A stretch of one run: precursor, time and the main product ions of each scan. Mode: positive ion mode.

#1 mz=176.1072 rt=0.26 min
(70.0716,999)
(71.0729,28)
(86.0661,48)
(96.0506,25)
(98.0656,75)
(113.0760,530)
(114.0597,75)
(116.0753,103)
(130.1002,58)
(159.0807,121)

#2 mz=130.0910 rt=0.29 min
(82.0207,125)
(84.0501,63)
(84.0862,999)
(85.0884,65)
(100.0317,83)
(101.0116,74)
(105.0081,81)
(107.0071,60)
(113.0127,103)
(119.0230,288)

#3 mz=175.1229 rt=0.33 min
(70.0719,999)
(72.0859,94)
(84.0867,164)
(101.0138,99)
(113.0756,368)
(116.0770,137)
(119.0229,93)
(130.1017,151)
(131.0238,126)
(159.0791,95)

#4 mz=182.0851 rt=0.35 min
(91.0598,999)
(95.0547,411)
(103.0602,54)
(105.0490,111)
(107.0545,158)
(118.0701,89)
(119.0538,625)
(123.0488,519)
(136.0806,791)
(147.0493,109)

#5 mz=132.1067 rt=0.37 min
(69.0764,133)
(70.0742,63)
(71.0023,31)
(84.0490,21)
(84.0856,133)
(86.1023,999)
(86.9979,38)
(87.1053,28)
(112.0264,24)
(119.0220,25)

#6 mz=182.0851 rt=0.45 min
(91.0598,999)
(92.0636,62)
(95.0543,433)
(105.0496,132)
(107.0541,201)
(118.0694,85)
(119.0539,598)
(123.0489,473)
(136.0803,635)
(147.0488,69)

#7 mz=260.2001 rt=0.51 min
(84.0868,389)
(86.1021,999)
(130.0913,171)
(132.1064,936)
(147.0176,93)
(195.1173,103)
(200.1314,150)
(211.0340,99)
(213.1256,112)
(229.0444,189)

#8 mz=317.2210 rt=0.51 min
(84.0860,167)
(86.1020,260)
(123.0492,146)
(130.0905,310)
(136.0802,531)
(137.0504,999)
(143.1224,518)
(147.1171,206)
(165.0593,362)
(184.0678,256)

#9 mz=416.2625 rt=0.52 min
(86.1015,120)
(132.1070,175)
(172.0849,77)
(275.1850,149)
(285.1693,375)
(286.1586,104)
(303.1792,999)
(304.1812,268)
(305.1817,122)
(321.1911,213)

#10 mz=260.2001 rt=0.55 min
(84.0864,722)
(86.1022,999)
(130.0558,90)
(130.0909,131)
(132.1069,838)
(147.1173,86)
(195.1162,157)
(200.1338,213)
(213.1271,112)
(229.0463,146)

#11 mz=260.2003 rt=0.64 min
(84.0490,109)
(84.0865,999)
(86.1019,458)
(129.1072,97)
(130.0550,139)
(130.0902,186)
(132.1062,143)
(147.1180,137)
(182.1218,115)
(200.1328,392)

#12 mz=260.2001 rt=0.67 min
(84.0866,999)
(86.1022,427)
(87.0376,134)
(129.1064,171)
(130.0541,131)
(130.0908,207)
(131.0631,137)
(147.1171,145)
(182.1215,138)
(200.1318,473)

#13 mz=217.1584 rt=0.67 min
(70.0719,141)
(74.0666,164)
(84.0863,999)
(86.1023,206)
(116.0754,255)
(119.0236,157)
(129.0105,166)
(129.1070,224)
(130.0903,384)
(147.0188,266)

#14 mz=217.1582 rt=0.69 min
(70.0715,289)
(72.0874,440)
(74.0672,143)
(84.0864,999)
(86.1016,234)
(116.0761,345)
(119.0244,173)
(129.1065,168)
(130.0901,265)
(147.0179,237)

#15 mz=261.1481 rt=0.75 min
(84.0500,116)
(84.0867,266)
(86.1021,320)
(128.1124,106)
(130.0909,103)
(131.0622,197)
(182.1220,148)
(200.1320,999)
(228.1276,180)
(246.1379,111)

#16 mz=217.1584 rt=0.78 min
(70.0711,206)
(72.0869,999)
(74.0652,95)
(84.0870,496)
(84.9681,58)
(86.1009,181)
(116.0754,445)
(118.0897,62)
(129.1068,70)
(130.0917,125)

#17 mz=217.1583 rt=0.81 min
(70.0712,279)
(72.0874,999)
(84.0864,249)
(86.1015,268)
(116.0751,341)
(128.1124,63)
(129.1086,85)
(130.0912,131)
(147.1172,124)
(156.0806,55)

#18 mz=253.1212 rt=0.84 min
(110.0769,51)
(119.0509,44)
(120.0851,103)
(123.0485,66)
(130.0905,47)
(136.0802,212)
(137.0503,999)
(161.0758,64)
(165.0587,88)
(234.9539,91)

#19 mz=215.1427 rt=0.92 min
(70.0715,258)
(72.0875,552)
(84.0861,77)
(84.9653,141)
(102.9777,37)
(116.0753,999)
(120.0848,37)
(125.0763,56)
(129.1066,45)
(130.0928,51)

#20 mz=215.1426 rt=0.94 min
(70.0715,408)
(72.0869,492)
(84.0872,75)
(84.9652,126)
(86.1026,99)
(116.0757,999)
(125.0754,54)
(129.1064,60)
(130.0904,37)
(174.9922,42)

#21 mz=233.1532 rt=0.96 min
(74.0662,563)
(84.0509,104)
(84.0853,229)
(86.1019,999)
(110.0751,140)
(120.0847,125)
(132.1071,209)
(142.1268,123)
(187.1492,185)
(198.9344,101)

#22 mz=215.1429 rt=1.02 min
(70.0713,360)
(72.0867,469)
(84.0876,119)
(84.9652,247)
(86.1015,62)
(110.0767,153)
(116.0756,999)
(117.0808,57)
(174.9906,42)
(175.1263,49)

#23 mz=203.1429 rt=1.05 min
(72.0875,49)
(84.0871,69)
(86.1020,999)
(91.0596,67)
(110.0772,43)
(120.0851,72)
(132.1064,335)
(156.9777,59)
(174.9888,140)
(184.9726,59)

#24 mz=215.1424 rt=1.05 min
(70.0713,429)
(72.0875,447)
(84.0868,181)
(84.9648,139)
(86.1045,54)
(110.0736,77)
(116.0751,999)
(125.0761,71)
(169.0669,55)
(174.9945,59)

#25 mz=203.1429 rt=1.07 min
(84.0869,126)
(86.1024,999)
(103.0580,49)
(110.0770,134)
(132.1057,377)
(156.9796,51)
(158.1228,71)
(174.9882,191)
(184.9738,108)

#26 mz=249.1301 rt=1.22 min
(72.0870,232)
(84.0498,135)
(86.1017,315)
(88.0458,156)
(110.0757,228)
(130.0904,131)
(137.0495,999)
(141.1060,232)
(150.0648,127)
(234.9554,180)

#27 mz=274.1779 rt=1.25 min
(84.0861,182)
(86.1020,505)
(116.0751,165)
(130.0920,79)
(146.0650,81)
(157.1392,276)
(198.9349,181)
(216.9455,262)
(234.9549,999)
(252.9635,253)

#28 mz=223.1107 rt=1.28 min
(84.0858,145)
(103.0595,182)
(107.0533,81)
(115.0590,50)
(120.0858,999)
(121.0875,77)
(129.1100,55)
(130.0698,145)
(158.9781,67)
(176.9813,54)

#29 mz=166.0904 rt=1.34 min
(79.0604,55)
(84.9654,306)
(91.0593,95)
(93.0742,60)
(102.9763,91)
(103.0595,742)
(105.0499,112)
(117.0621,71)
(120.0854,999)
(128.0549,100)

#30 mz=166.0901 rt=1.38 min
(84.9655,618)
(103.0594,825)
(105.0500,113)
(116.0536,101)
(117.0612,162)
(120.0861,999)
(128.0548,109)
(129.0499,87)
(133.9837,178)
(146.0658,128)

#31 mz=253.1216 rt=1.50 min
(84.0867,90)
(110.0758,76)
(120.0861,495)
(137.0508,285)
(161.0576,55)
(162.0559,62)
(166.0907,129)
(198.9333,129)
(216.9439,229)
(234.9547,999)

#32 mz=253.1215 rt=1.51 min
(84.0872,57)
(120.0862,455)
(137.0506,201)
(166.0908,55)
(174.9882,48)
(198.9339,137)
(216.9444,204)
(234.9548,999)
(235.9545,53)
(236.9519,79)

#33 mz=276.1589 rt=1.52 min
(84.0853,104)
(86.1020,209)
(132.1083,204)
(136.0824,187)
(143.1228,132)
(198.9338,150)
(216.9447,217)
(234.9538,999)
(236.9558,124)
(252.9670,276)

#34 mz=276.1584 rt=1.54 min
(84.0857,94)
(86.1019,185)
(110.0761,79)
(132.1068,169)
(136.0797,270)
(143.1217,142)
(198.9355,126)
(216.9437,150)
(234.9544,999)
(252.9656,214)

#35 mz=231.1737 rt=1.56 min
(69.0760,156)
(70.0719,268)
(84.0507,128)
(84.0867,185)
(86.1018,999)
(129.1080,92)
(130.0896,118)
(132.0844,78)
(158.9339,75)
(170.0627,75)

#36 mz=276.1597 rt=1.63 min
(86.1021,220)
(91.0602,301)
(116.0752,172)
(119.0539,173)
(136.0807,884)
(143.1219,126)
(198.9345,109)
(216.9448,191)
(234.9557,999)
(252.9655,313)

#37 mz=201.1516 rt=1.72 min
(115.0596,360)
(117.0624,309)
(118.0700,999)
(132.0857,289)
(142.0693,309)
(143.0760,458)
(144.0851,318)
(146.0638,702)
(158.9745,324)
(176.9846,868)

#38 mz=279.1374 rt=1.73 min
(70.0714,78)
(84.0861,44)
(91.0596,211)
(100.0819,70)
(116.0756,287)
(118.0912,65)
(119.0539,241)
(123.0841,68)
(136.0802,999)
(137.0836,72)

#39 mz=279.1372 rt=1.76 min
(70.0722,70)
(91.0596,174)
(100.0815,63)
(116.0754,207)
(118.0700,38)
(118.0914,60)
(119.0538,206)
(123.0843,58)
(136.0800,999)
(137.0840,75)

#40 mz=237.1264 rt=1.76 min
(84.0866,68)
(110.0759,92)
(120.0853,999)
(121.0879,81)
(130.0923,67)
(166.0909,181)
(169.9372,84)
(198.9333,85)
(216.9418,104)
(234.9534,345)

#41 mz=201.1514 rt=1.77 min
(118.0696,999)
(130.0681,331)
(132.0851,330)
(142.0700,308)
(143.0760,434)
(144.0851,408)
(146.0636,565)
(158.9741,427)
(174.9892,319)
(176.9845,678)

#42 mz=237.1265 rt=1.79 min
(84.0846,54)
(103.0582,92)
(107.0536,44)
(120.0857,999)
(121.0880,86)
(149.0640,46)
(166.0914,212)
(198.9328,50)
(216.9433,77)
(234.9540,347)

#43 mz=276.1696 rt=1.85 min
(91.0598,198)
(100.0812,176)
(116.0749,199)
(118.0917,100)
(119.0531,245)
(120.0857,125)
(136.0800,999)
(216.9440,155)
(234.9546,587)
(252.9651,180)

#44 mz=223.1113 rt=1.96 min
(84.0864,247)
(107.0640,259)
(108.0723,545)
(120.0850,999)
(130.0683,115)
(174.9877,162)
(184.9720,122)
(185.0872,429)
(186.0938,833)
(221.0624,145)

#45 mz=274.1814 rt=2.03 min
(72.0872,142)
(116.0763,103)
(120.0857,91)
(121.0696,90)
(129.1061,400)
(198.9328,96)
(216.9408,148)
(234.9544,999)
(235.9533,84)
(252.9650,301)

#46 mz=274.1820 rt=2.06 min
(72.0869,205)
(84.0868,115)
(116.0744,129)
(121.0697,83)
(129.1068,382)
(153.0703,72)
(198.9346,217)
(216.9434,197)
(234.9552,999)
(252.9645,294)

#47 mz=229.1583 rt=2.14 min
(69.0752,68)
(70.0711,362)
(72.0855,174)
(84.0874,134)
(86.1022,901)
(87.1011,78)
(110.0767,155)
(116.0753,999)
(174.9898,65)
(175.1226,201)

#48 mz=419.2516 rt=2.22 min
(72.0865,94)
(101.0778,83)
(129.1063,75)
(143.1214,181)
(145.0658,68)
(173.1329,999)
(174.1386,95)
(183.1171,65)
(189.0879,81)
(201.1283,241)

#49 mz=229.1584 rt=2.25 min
(69.0773,40)
(70.0719,342)
(71.0749,27)
(72.0868,52)
(84.0871,42)
(86.1021,703)
(110.0755,50)
(116.0757,999)
(117.0767,27)
(175.1228,43)

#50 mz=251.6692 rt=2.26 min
(84.0853,123)
(86.1009,81)
(110.0770,131)
(120.0857,129)
(129.1073,67)
(130.0896,94)
(198.9338,113)
(216.9441,263)
(234.9541,999)
(235.9530,82)

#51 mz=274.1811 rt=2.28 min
(84.0865,166)
(86.1020,164)
(110.0751,108)
(115.0912,183)
(129.1061,211)
(130.0893,127)
(132.1073,239)
(216.9460,194)
(234.9557,999)
(252.9641,269)

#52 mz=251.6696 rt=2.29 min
(84.0867,228)
(86.1014,80)
(110.0777,191)
(120.0846,88)
(130.0912,88)
(163.0419,164)
(198.9338,153)
(216.9436,302)
(234.9550,999)
(235.9562,76)

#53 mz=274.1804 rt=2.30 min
(84.0865,179)
(86.1015,291)
(116.0765,167)
(121.0697,172)
(129.1064,193)
(130.0906,209)
(132.1067,200)
(216.9469,223)
(234.9553,999)
(252.9656,269)

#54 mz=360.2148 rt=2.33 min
(72.0870,356)
(84.0857,148)
(86.1018,999)
(129.1075,162)
(130.0917,152)
(148.0653,331)
(185.1682,636)
(261.1486,304)
(278.1162,162)
(304.0945,374)

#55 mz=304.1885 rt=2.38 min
(72.0866,253)
(74.0666,214)
(86.1023,608)
(100.0810,999)
(102.0961,221)
(129.1072,195)
(132.1061,264)
(145.1016,659)
(146.0857,160)
(263.9077,160)

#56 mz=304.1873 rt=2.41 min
(72.0871,143)
(74.0662,193)
(84.0864,169)
(86.1025,390)
(100.0805,999)
(125.0632,181)
(129.1064,153)
(132.1070,276)
(145.1018,509)
(146.0855,358)

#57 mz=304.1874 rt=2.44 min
(85.0346,183)
(86.1018,415)
(100.0806,999)
(101.0785,180)
(110.0743,182)
(125.0649,253)
(130.0908,170)
(132.1064,383)
(145.1016,882)
(146.0857,295)

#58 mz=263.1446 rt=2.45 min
(84.0493,301)
(86.1023,784)
(132.0856,494)
(137.0645,982)
(142.0695,307)
(144.0846,574)
(159.0967,754)
(170.0640,999)
(188.0745,254)
(234.9552,220)

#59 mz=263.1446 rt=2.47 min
(86.1024,797)
(110.0751,329)
(120.0849,299)
(132.0859,253)
(137.0649,999)
(142.0694,394)
(144.0851,334)
(159.0961,438)
(170.0637,733)
(188.0765,280)

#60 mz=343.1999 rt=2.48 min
(72.0871,170)
(86.1024,175)
(91.0604,124)
(110.0771,178)
(116.0749,138)
(129.1065,189)
(136.0807,999)
(147.1172,123)
(231.1013,134)
(244.1675,167)

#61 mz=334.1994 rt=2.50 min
(74.0674,160)
(84.0499,124)
(86.1021,287)
(102.0605,351)
(130.0907,999)
(132.1059,285)
(157.1018,147)
(173.0961,266)
(175.1127,340)
(233.1531,179)

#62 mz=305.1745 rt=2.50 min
(85.0341,308)
(100.0808,999)
(110.0760,359)
(125.0645,371)
(137.1119,994)
(143.0760,262)
(146.0859,239)
(221.1687,417)
(264.2092,680)
(266.1900,364)

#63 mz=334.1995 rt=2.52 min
(74.0669,181)
(86.1023,252)
(102.0596,241)
(112.0813,145)
(130.0904,999)
(132.1061,230)
(157.1001,116)
(173.0956,147)
(175.1127,378)
(233.1523,159)

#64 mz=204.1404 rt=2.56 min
(84.0868,287)
(86.1026,150)
(103.0599,413)
(118.0709,157)
(120.0855,999)
(130.0916,151)
(132.0861,108)
(143.0783,98)
(146.0642,238)
(178.0557,100)

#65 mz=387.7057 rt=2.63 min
(70.0708,256)
(86.1013,378)
(110.0761,262)
(129.1062,277)
(130.0911,300)
(132.1055,262)
(147.1173,472)
(159.0816,375)
(244.1688,999)
(331.1997,258)

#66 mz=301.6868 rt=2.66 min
(70.0719,213)
(84.0871,245)
(86.1024,999)
(110.0766,224)
(116.0759,264)
(129.1071,327)
(158.0973,219)
(162.0599,240)
(173.1317,245)
(175.1228,354)

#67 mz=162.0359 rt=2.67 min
(89.0446,486)
(106.0710,95)
(107.0545,127)
(116.0541,999)
(117.0594,148)
(133.0569,134)
(134.0641,389)
(144.0493,774)
(145.0536,79)
(146.0647,48)

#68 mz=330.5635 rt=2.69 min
(162.0594,999)
(163.0625,87)
(202.0210,82)
(208.0641,90)
(220.0317,103)
(238.0422,124)
(246.0112,73)
(256.0522,111)
(264.0215,169)
(282.0316,384)

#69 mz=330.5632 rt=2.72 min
(162.0591,999)
(163.0623,90)
(202.0210,76)
(208.0643,87)
(220.0320,88)
(238.0420,135)
(246.0105,74)
(256.0522,116)
(264.0211,182)
(282.0314,371)

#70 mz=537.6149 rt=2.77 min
(162.0592,999)
(163.0625,85)
(190.0539,283)
(208.0641,577)
(246.0101,84)
(264.0209,194)
(282.0317,501)
(453.0627,659)
(454.0658,168)
(471.0719,191)

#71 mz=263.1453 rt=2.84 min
(84.0869,183)
(86.1017,158)
(91.0609,215)
(103.0588,158)
(104.0586,282)
(110.0772,143)
(116.0754,148)
(120.0858,999)
(170.0640,188)
(175.0901,139)

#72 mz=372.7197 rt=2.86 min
(70.0719,275)
(84.0868,506)
(86.1024,999)
(120.0854,250)
(129.1075,635)
(130.0906,353)
(147.1170,399)
(196.1496,315)
(204.1375,331)
(229.1569,304)

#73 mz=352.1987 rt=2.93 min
(86.1020,999)
(129.1071,328)
(130.0910,186)
(136.0800,570)
(143.1231,545)
(165.0582,310)
(173.1328,239)
(182.0848,312)
(187.1487,214)
(201.1272,442)

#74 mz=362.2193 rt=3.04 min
(85.0338,487)
(86.1020,584)
(95.0911,530)
(110.0763,431)
(120.0854,406)
(137.1005,471)
(146.0641,377)
(165.0959,643)
(239.1306,568)
(362.2203,999)

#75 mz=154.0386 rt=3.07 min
(77.0458,57)
(91.0576,54)
(117.0618,77)
(128.0539,999)
(129.0294,48)
(129.0559,224)
(130.0697,136)
(132.0499,57)
(145.0543,73)
(146.0649,802)

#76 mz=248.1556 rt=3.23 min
(84.0864,167)
(91.0595,100)
(107.0545,148)
(112.1171,224)
(113.0761,111)
(131.0538,112)
(155.1224,617)
(210.0715,146)
(225.0946,999)
(226.0980,136)

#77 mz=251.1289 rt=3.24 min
(84.0876,258)
(91.0601,225)
(103.0601,254)
(107.0538,534)
(110.0762,186)
(112.1175,409)
(155.1227,756)
(156.1254,327)
(225.0943,999)
(226.0979,817)

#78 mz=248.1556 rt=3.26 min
(84.0865,175)
(107.0540,112)
(112.1170,238)
(113.0756,133)
(120.0619,117)
(131.0536,118)
(155.1224,646)
(210.0712,188)
(225.0950,999)
(226.0976,144)

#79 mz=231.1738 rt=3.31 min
(70.0719,15)
(72.0874,999)
(73.0903,36)
(86.1021,258)
(87.1088,14)
(121.0705,28)
(132.1078,130)
(164.0744,14)
(211.0776,18)
(213.0953,22)

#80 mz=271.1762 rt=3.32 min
(84.0874,255)
(107.0538,999)
(110.0759,229)
(112.1173,456)
(121.0700,200)
(135.0486,211)
(150.0715,593)
(155.1216,598)
(163.0791,198)
(191.0742,440)

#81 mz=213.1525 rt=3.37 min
(79.0605,154)
(81.0750,81)
(91.0594,114)
(93.0753,277)
(105.0493,68)
(105.0748,77)
(107.0900,209)
(133.1062,156)
(135.1214,999)
(136.1248,101)

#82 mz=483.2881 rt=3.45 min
(86.1025,432)
(110.0765,416)
(120.0851,398)
(136.0803,757)
(185.0960,733)
(187.1482,578)
(197.1317,454)
(213.0914,560)
(296.1275,506)
(481.2641,999)

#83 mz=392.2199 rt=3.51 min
(86.1023,484)
(98.1026,367)
(120.0858,551)
(141.1067,260)
(155.1231,464)
(177.0586,333)
(183.1159,241)
(199.1483,451)
(200.1448,655)
(319.1763,999)

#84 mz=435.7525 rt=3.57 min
(86.1023,833)
(120.0848,671)
(132.0702,746)
(147.0484,999)
(183.1528,641)
(187.1479,450)
(201.0588,916)
(206.1224,490)
(256.0642,526)
(323.0943,719)

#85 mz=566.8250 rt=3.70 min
(86.1024,527)
(104.0579,268)
(110.0765,236)
(120.0859,283)
(136.0798,340)
(172.1197,563)
(217.1409,999)
(218.1483,236)
(245.1354,232)
(302.1573,275)

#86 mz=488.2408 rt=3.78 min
(86.1024,113)
(120.0851,101)
(122.0643,131)
(126.0596,92)
(138.0593,210)
(166.0540,999)
(167.0575,105)
(170.1220,94)
(295.1693,134)
(488.2403,221)

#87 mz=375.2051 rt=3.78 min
(86.1024,528)
(120.0852,656)
(130.0702,313)
(132.0852,890)
(159.0965,999)
(170.0641,350)
(185.1691,255)
(187.0902,372)
(200.1363,299)
(216.1176,347)

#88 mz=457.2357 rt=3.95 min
(86.1020,185)
(107.0535,236)
(126.0962,318)
(144.1058,244)
(199.1855,145)
(206.1212,999)
(229.1591,231)
(291.1721,156)
(292.1579,220)
(309.1842,573)

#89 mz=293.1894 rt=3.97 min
(86.1010,140)
(103.0580,147)
(105.0739,53)
(107.0534,86)
(110.0754,69)
(120.0855,999)
(121.0714,56)
(121.0912,92)
(145.1049,46)
(146.1214,73)

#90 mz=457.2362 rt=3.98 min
(86.1023,619)
(110.0753,288)
(120.0849,277)
(144.1066,380)
(185.1684,311)
(199.1846,417)
(206.1214,999)
(213.1636,256)
(229.1589,814)
(309.1862,277)

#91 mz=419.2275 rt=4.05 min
(84.0867,28)
(86.1032,42)
(110.0768,27)
(120.0870,39)
(159.0959,40)
(347.1550,28)
(347.2066,999)
(348.2094,188)
(349.2135,30)
(419.2266,913)

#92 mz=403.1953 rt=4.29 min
(107.0890,22)
(136.0789,37)
(273.1711,90)
(331.1759,999)
(332.1767,159)
(345.1917,96)
(357.1650,38)
(383.3303,21)
(401.2838,25)
(403.1960,851)

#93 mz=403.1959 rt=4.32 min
(130.0710,38)
(133.1062,47)
(273.1751,71)
(331.1087,34)
(331.1756,999)
(332.1792,166)
(333.1815,40)
(345.1907,98)
(357.1639,38)
(403.1973,910)

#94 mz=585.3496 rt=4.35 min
(157.1012,999)
(169.1381,478)
(175.1231,294)
(185.0961,777)
(197.1334,219)
(215.1054,222)
(312.1576,536)
(343.1669,699)
(399.1889,490)
(559.3568,643)

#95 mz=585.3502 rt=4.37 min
(157.1017,442)
(169.1376,180)
(175.1232,143)
(185.0960,430)
(284.1631,103)
(312.1579,217)
(343.1674,999)
(399.1897,254)
(498.2567,133)
(559.3598,233)

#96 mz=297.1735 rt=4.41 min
(124.0800,302)
(125.0885,235)
(136.0807,214)
(164.0744,408)
(211.1272,389)
(212.1334,261)
(225.1420,199)
(283.1475,201)
(285.1631,999)
(286.1645,237)

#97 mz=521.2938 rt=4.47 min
(86.1016,36)
(120.0857,78)
(235.1748,28)
(396.2787,45)
(449.2749,485)
(450.2791,128)
(451.2799,27)
(505.3005,28)
(519.2994,50)
(521.2963,999)

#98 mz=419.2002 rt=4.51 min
(209.0728,200)
(231.0923,264)
(249.1045,365)
(273.1724,262)
(289.1355,328)
(307.1501,385)
(345.1902,573)
(347.1779,769)
(417.2113,427)
(419.1986,999)

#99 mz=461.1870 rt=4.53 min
(120.0857,134)
(136.0666,200)
(137.0658,160)
(286.1839,140)
(364.1455,128)
(372.6503,315)
(384.1526,121)
(459.2317,130)
(459.2679,113)
(461.1851,999)

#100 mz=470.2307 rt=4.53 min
(86.1028,44)
(110.0762,51)
(156.0792,70)
(259.1137,37)
(261.1248,60)
(345.1478,999)
(346.1513,214)
(351.1882,51)
(367.1823,54)
(468.3084,109)

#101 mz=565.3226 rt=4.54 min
(120.0867,95)
(259.1691,310)
(260.1706,88)
(425.2036,126)
(443.2114,237)
(493.3007,363)
(541.1811,88)
(563.3174,171)
(563.3561,292)
(565.3214,999)

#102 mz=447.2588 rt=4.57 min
(110.0754,45)
(124.0815,84)
(134.0299,48)
(140.1122,82)
(156.0823,41)
(223.1369,32)
(253.1935,39)
(375.2384,999)
(376.2427,231)
(447.2592,974)

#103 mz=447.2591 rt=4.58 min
(110.0754,49)
(124.0805,71)
(136.0681,23)
(140.1121,58)
(156.0803,29)
(253.1977,35)
(375.2385,999)
(376.2407,195)
(377.2421,24)
(447.2590,860)

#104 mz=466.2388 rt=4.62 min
(86.1021,228)
(112.0802,211)
(169.1378,215)
(181.1375,447)
(225.1631,999)
(226.1667,174)
(253.1572,189)
(273.1668,200)
(279.1736,236)
(345.1473,197)

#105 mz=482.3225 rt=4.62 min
(110.0767,557)
(131.0764,91)
(152.0616,49)
(156.0814,999)
(157.0836,74)
(331.1674,107)
(358.1548,90)
(359.1637,251)
(480.3016,126)
(482.3254,408)

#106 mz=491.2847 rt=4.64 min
(209.1358,38)
(333.2206,23)
(351.1883,42)
(369.1958,35)
(419.1975,24)
(419.2639,828)
(420.2669,193)
(421.2710,30)
(489.3205,44)
(491.2844,999)

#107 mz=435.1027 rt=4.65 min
(124.0452,40)
(159.1223,39)
(188.0372,41)
(228.0511,966)
(229.0584,999)
(230.0627,193)
(231.0555,63)
(240.1092,32)
(417.0916,43)
(435.1030,136)

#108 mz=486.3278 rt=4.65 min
(110.0754,122)
(126.0965,81)
(131.0750,248)
(156.0809,128)
(271.1471,96)
(331.1686,317)
(359.1626,999)
(360.1668,242)
(369.1974,92)
(419.2631,569)

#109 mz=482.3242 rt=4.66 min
(110.0765,429)
(131.0762,155)
(156.0815,726)
(157.0827,127)
(330.1597,143)
(331.1674,272)
(358.1555,347)
(359.1624,999)
(360.1652,265)
(482.3239,480)

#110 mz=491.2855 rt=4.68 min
(149.0995,48)
(180.1058,49)
(287.1679,58)
(367.1302,207)
(368.1374,138)
(369.1457,52)
(369.1960,40)
(419.2634,601)
(420.2664,155)
(491.2845,999)

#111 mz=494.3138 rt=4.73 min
(245.1566,546)
(258.1890,508)
(287.1672,999)
(304.1947,398)
(312.1992,615)
(313.1885,327)
(330.2107,271)
(349.1719,248)
(419.2624,291)
(491.2859,463)

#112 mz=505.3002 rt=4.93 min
(107.0911,13)
(159.1216,24)
(355.2648,43)
(373.2793,17)
(433.2792,620)
(434.2843,127)
(435.2836,19)
(503.2979,30)
(503.3357,29)
(505.2998,999)

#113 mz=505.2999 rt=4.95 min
(159.1203,18)
(313.1767,15)
(355.2663,53)
(373.2709,20)
(433.2792,460)
(434.2838,131)
(435.2887,22)
(447.3075,16)
(503.3045,39)
(505.3005,999)

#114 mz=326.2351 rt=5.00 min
(86.1025,999)
(93.0759,245)
(132.1064,444)
(133.1058,935)
(135.1211,466)
(149.1367,330)
(151.1161,230)
(159.1223,355)
(177.1310,260)
(253.0925,327)

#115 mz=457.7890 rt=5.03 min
(147.1211,71)
(149.1010,138)
(159.1212,122)
(355.2640,107)
(389.2545,999)
(390.2597,69)
(409.1871,65)
(429.2310,87)
(431.2686,83)
(447.2448,135)

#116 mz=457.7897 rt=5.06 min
(121.1055,76)
(131.0753,124)
(149.1012,194)
(159.1205,94)
(173.1341,88)
(355.2648,100)
(389.2542,999)
(390.2598,131)
(431.2675,85)
(447.2464,155)

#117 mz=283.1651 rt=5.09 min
(119.0904,212)
(159.1212,234)
(187.1104,236)
(196.1168,182)
(197.1118,186)
(200.1186,265)
(206.1178,573)
(215.1238,820)
(224.1290,999)
(233.1342,216)

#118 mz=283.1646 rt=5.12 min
(105.0753,218)
(107.0916,174)
(133.1059,189)
(159.1206,228)
(187.1103,210)
(200.1189,252)
(206.1174,578)
(215.1240,829)
(224.1281,999)
(233.1327,328)

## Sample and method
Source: Mus musculus
MS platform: impact
Latitude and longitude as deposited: 32.84 N, 117.26 W
Material: feces
Time: day 17 post-infection
Method: LC-MS C18 positive ESI, maXis Impact
Infection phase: post
Extract: 50% methanol
Treatment: Trypanosoma cruzi infection (CL+Luc)
Health: Chagas disease (infected)
